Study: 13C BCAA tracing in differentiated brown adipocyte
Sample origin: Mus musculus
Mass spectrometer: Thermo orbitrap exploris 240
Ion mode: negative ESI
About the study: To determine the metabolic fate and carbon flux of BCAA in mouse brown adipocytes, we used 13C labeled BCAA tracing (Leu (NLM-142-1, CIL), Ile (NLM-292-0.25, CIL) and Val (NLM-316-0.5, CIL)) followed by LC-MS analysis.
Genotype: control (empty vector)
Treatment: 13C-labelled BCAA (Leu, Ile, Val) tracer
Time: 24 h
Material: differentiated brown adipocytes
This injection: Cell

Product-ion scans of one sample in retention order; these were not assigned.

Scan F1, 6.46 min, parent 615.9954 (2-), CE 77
141.0170(93)
142.0204(5)
188.9393(12)
204.9707(7)
246.9812(24)
247.9844(7)
270.9425(74)
286.9734(5)
328.9845(15)
329.9877(7)
352.9450(100)
353.9480(4)
434.9482(68)
435.9520(5)
516.9513(55)
598.9548(46)
599.9578(5)
680.9583(11)

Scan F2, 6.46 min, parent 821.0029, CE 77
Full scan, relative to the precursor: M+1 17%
141.0170(51)
164.9781(4)
246.9812(100)
270.9425(7)
328.9844(98)
352.9450(10)
410.9870(38)
434.9485(5)
516.9521(4)
598.9554(6)
680.9574(4)

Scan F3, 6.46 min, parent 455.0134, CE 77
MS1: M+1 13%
59.0139(89)
127.0014(98)
141.0170(100)
209.0045(5)
223.0200(3)

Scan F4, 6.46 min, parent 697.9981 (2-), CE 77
188.9393(7)
204.9708(6)
246.9812(23)
247.9843(6)
270.9425(50)
286.9740(4)
328.9845(12)
329.9879(6)
352.9449(100)
353.9480(5)
410.9863(4)
434.9480(54)
435.9516(4)
516.9512(37)
598.9547(55)
599.9572(6)
680.9575(27)
762.9620(6)

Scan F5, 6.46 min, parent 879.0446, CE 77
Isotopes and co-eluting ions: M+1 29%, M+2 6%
141.0170(100)
223.0201(16)
305.0232(18)
387.0257(4)

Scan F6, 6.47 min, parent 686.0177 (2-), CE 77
170.0436(3)
200.0541(4)
223.0204(8)
246.9813(100)
270.9425(6)
276.0076(6)
305.0234(4)
328.9844(77)
329.9873(5)
352.9451(10)
358.0100(9)
410.9870(73)
411.9892(5)
434.9489(7)
492.9901(19)
516.9526(6)
574.9925(11)
598.9543(7)

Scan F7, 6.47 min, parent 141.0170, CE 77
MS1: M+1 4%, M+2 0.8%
59.0139(100)

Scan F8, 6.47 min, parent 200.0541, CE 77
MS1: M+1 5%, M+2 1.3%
72.0092(28)
74.0248(11)
118.0511(100)

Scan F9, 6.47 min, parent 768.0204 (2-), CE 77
200.0538(7)
223.0204(10)
246.9813(100)
276.0086(7)
305.0229(8)
328.9844(82)
329.9886(4)
352.9448(18)
358.0099(7)
410.9869(81)
411.9912(5)
434.9485(11)
492.9904(27)
574.9935(22)
598.9562(8)
656.9979(7)
679.9753(4)
680.9606(7)

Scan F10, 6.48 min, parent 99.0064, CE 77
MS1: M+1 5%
59.0139(100)
99.0063(2)

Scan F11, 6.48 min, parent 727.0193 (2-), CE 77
188.9395(4)
200.0542(8)
223.0206(11)
246.9813(100)
270.9430(9)
305.0233(7)
328.9845(78)
352.9446(24)
410.9869(70)
411.9908(7)
434.9490(13)
492.9899(23)
516.9526(9)
574.9926(17)
598.9545(15)
679.9760(5)
680.9595(10)
762.9640(4)

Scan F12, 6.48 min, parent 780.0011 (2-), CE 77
204.9707(22)
246.9813(66)
247.9849(22)
270.9424(34)
286.9736(15)
328.9843(39)
329.9881(29)
352.9449(100)
368.9761(18)
376.9059(15)
410.9872(18)
411.9899(17)
434.9482(64)
458.9109(15)
516.9508(22)
598.9542(53)
680.9576(49)
762.9598(23)

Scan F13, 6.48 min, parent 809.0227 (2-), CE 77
200.0544(9)
223.0202(20)
246.9814(100)
270.9431(6)
305.0234(7)
328.9846(74)
352.9458(18)
410.9866(76)
411.9914(11)
434.9497(15)
492.9911(41)
506.8321(12)
516.9530(8)
574.9926(24)
588.8354(8)
598.9581(10)
656.9966(10)
680.9592(9)

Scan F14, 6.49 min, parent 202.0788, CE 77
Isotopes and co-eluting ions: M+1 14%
61.9884(100)
72.0091(4)
118.0510(13)
121.0887(5)
159.0024(3)

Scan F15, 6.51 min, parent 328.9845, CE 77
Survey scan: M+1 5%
59.0139(100)
141.0170(78)
164.9783(6)
182.9890(2)
246.9813(34)

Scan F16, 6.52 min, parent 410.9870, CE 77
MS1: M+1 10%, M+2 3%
59.0138(64)
141.0170(72)
164.9781(5)
182.9886(2)
246.9812(100)
328.9844(3)

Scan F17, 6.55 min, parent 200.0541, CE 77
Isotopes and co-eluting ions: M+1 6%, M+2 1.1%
59.0138(5)
72.0091(30)
74.0248(14)
118.0510(100)

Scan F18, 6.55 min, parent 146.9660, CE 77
45.9935(3)
61.9884(100)

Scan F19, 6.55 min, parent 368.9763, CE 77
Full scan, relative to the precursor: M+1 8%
59.0138(88)
59.9854(2)
99.0064(8)
141.0170(16)
188.9395(6)
204.9706(100)
246.9819(8)
286.9739(6)

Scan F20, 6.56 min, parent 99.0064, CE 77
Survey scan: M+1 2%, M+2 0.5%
59.0139(100)

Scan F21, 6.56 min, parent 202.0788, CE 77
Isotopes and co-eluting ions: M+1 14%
45.9934(3)
59.0138(4)
61.9884(100)
72.0092(3)
118.0511(13)
159.0025(3)

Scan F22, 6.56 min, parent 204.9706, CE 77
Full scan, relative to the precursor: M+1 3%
59.0139(100)
99.0063(11)
204.9708(4)

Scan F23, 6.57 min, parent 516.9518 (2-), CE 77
118.0513(3)
141.0171(9)
162.9606(3)
188.9394(82)
206.9498(5)
270.9425(100)
352.9450(68)
400.8672(18)
449.8604(2)
482.8712(4)
506.8334(4)
564.8755(3)
588.8392(2)

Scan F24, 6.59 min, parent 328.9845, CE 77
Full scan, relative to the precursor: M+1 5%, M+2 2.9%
59.0138(100)
141.0170(81)
164.9779(7)
182.9889(3)
246.9813(33)

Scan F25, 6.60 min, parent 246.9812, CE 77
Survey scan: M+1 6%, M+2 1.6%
59.0138(100)
141.0170(35)
164.9781(3)

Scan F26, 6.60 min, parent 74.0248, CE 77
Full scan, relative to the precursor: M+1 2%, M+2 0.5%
74.0247(100)

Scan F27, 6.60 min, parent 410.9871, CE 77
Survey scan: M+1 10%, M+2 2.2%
59.0138(78)
141.0170(75)
164.9780(6)
182.9889(2)
246.9812(100)
328.9848(2)

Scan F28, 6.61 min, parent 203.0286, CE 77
45.9935(2)
59.0140(2)
61.9884(100)
72.0091(3)
118.0511(14)
159.0025(3)
203.0287(3)

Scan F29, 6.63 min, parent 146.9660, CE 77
45.9935(3)
61.9884(100)

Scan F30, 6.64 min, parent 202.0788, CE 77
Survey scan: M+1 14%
45.9935(3)
59.0139(4)
61.9884(100)
72.0092(3)
118.0510(13)
159.0024(3)

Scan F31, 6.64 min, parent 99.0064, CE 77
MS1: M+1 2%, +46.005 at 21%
59.0139(100)

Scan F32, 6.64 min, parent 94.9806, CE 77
75.9622(3)
76.9701(100)
94.9806(69)

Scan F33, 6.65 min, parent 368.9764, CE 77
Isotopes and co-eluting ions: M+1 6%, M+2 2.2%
59.0139(78)
59.9853(4)
61.9885(5)
99.0063(9)
141.0170(19)
188.9394(17)
204.9707(100)
246.9815(9)
270.9427(5)
286.9736(7)

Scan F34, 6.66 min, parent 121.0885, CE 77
40.0192(1)
61.0206(2)
61.9883(1)
76.0397(3)
121.0886(100)

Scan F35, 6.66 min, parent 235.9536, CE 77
59.0140(19)
61.9883(100)
109.8959(4)
116.9286(5)
121.0407(36)
122.0441(4)
123.0331(5)
123.0563(4)
154.0624(5)
179.1197(8)

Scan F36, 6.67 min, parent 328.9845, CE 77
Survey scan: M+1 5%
59.0138(100)
78.9591(3)
141.0170(80)
145.0144(2)
164.9782(5)
182.9889(2)
246.9812(33)
276.7052(2)

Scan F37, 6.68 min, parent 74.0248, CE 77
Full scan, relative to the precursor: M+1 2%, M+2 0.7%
74.0248(100)
74.0603(2)

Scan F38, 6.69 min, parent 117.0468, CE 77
41.0033(2)
72.0092(3)
73.0295(2)
73.0570(100)
74.0248(2)
99.9259(2)
117.0469(23)

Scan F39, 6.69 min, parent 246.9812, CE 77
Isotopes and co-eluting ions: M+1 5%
59.0139(100)
61.9884(4)
141.0171(49)
160.9916(3)
164.9784(3)
202.0614(3)
203.0639(3)
246.9818(3)

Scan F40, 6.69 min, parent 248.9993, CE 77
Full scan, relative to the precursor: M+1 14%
71.0139(2)
73.0295(4)
86.9700(12)
166.9962(100)

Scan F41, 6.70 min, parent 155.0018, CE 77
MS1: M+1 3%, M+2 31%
59.0139(100)
73.0299(4)
73.0569(27)
76.9702(12)

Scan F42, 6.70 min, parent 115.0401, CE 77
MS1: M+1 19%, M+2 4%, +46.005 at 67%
71.0139(2)
71.0503(100)
72.0536(2)
115.0402(25)

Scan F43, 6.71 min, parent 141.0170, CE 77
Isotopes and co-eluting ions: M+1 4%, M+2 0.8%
59.0139(100)

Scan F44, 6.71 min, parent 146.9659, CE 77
45.9934(3)
58.0380(6)
61.9884(100)
74.0329(3)
102.0278(15)
103.0314(14)

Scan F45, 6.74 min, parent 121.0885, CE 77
40.0193(1)
61.0205(3)
61.9883(1)
73.9736(1)
93.0345(2)
108.0217(2)
121.0885(100)

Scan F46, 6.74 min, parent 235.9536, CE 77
59.0139(21)
61.9883(100)
108.9452(4)
121.0408(23)
122.0248(6)
179.1192(7)

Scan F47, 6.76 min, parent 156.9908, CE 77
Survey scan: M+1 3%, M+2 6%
59.0138(100)
61.9886(2)
69.0347(2)
112.9225(12)

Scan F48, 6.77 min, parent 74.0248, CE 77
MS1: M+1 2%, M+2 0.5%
74.0248(100)

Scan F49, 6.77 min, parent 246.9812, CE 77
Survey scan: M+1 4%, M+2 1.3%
59.0139(100)
61.9885(3)
141.0170(38)

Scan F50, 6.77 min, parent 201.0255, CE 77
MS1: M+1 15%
59.0139(100)
61.9884(3)
157.0360(4)
159.0149(2)
201.0256(11)

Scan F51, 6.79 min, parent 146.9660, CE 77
41.9985(5)
43.0019(12)
45.9935(3)
61.9884(100)
74.0248(2)
75.0555(3)
86.0522(4)
103.0788(3)
111.0475(4)
127.0424(4)
129.0582(20)
130.0423(8)

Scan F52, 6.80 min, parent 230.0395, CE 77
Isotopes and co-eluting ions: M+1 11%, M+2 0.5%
61.9883(100)
127.0514(5)
145.0619(22)

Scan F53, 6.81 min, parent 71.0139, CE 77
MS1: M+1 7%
71.0138(100)

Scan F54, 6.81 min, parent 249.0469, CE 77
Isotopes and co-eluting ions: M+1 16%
61.9884(4)
127.0518(3)
150.0172(10)
166.9965(3)
167.0438(100)

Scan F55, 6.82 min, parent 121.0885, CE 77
54.9954(1)
61.0205(2)
71.0138(2)
121.0886(100)

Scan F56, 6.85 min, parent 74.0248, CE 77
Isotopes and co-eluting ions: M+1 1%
74.0248(100)

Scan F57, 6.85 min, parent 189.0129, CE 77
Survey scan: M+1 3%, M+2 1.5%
61.9884(100)
72.0091(2)
104.0353(11)

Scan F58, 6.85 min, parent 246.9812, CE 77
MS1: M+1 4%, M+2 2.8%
59.0139(100)
141.0170(38)

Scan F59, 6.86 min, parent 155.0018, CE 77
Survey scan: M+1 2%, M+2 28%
59.0138(100)
76.9701(17)
117.1072(4)

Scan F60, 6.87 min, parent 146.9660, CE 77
45.9935(3)
61.9884(100)
129.0580(2)

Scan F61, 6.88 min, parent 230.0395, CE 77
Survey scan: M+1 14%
52.9266(9)
58.0696(8)
61.9883(100)
145.0622(26)
168.0498(8)
210.0112(10)

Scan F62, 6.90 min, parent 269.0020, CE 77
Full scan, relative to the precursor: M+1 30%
57.0345(3)
71.0139(4)
97.0271(67)
123.0070(3)
135.0426(3)
141.0170(8)
162.9990(6)
186.9990(3)
190.9943(2)
221.0017(2)
243.0227(11)
245.0020(100)
246.0058(4)
269.0021(66)

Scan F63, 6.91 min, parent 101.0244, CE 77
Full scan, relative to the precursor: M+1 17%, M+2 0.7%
41.0033(7)
57.0346(100)
101.0244(26)

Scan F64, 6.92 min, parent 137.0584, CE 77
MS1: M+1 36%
41.0034(3)
57.0346(100)
76.9702(2)
78.9592(7)
93.0349(3)
94.9807(4)
137.0585(2)

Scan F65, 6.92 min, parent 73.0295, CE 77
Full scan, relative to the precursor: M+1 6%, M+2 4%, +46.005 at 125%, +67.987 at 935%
44.9982(2)
73.0295(100)

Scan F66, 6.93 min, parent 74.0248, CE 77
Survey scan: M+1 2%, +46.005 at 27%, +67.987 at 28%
62.9960(1)
74.0248(100)

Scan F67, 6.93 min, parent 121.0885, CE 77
51.9188(1)
61.0206(3)
76.0396(5)
121.0886(100)

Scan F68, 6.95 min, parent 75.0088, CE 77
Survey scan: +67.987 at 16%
62.5694(2)
75.0088(100)

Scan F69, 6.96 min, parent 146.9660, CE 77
45.9934(3)
61.9883(100)

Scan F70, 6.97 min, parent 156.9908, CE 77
59.0138(100)
112.9225(11)
132.0212(2)

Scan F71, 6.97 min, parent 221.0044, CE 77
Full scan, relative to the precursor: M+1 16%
57.0346(5)
59.0138(34)
73.0296(3)
78.9590(3)
97.0272(5)
122.1040(2)
139.0013(100)
178.9841(7)

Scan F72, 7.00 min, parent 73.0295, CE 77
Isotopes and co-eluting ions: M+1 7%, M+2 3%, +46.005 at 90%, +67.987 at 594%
44.9982(2)
73.0295(100)

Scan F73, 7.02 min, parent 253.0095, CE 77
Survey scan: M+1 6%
78.9190(3)
78.9590(100)
96.9697(4)
171.0064(49)

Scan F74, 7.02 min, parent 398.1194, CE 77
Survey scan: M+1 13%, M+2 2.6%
59.0139(100)
61.9883(37)
74.0421(3)
77.0832(4)
78.9590(23)
114.0882(3)
119.8582(3)
141.0169(51)
152.9959(18)
360.4224(3)
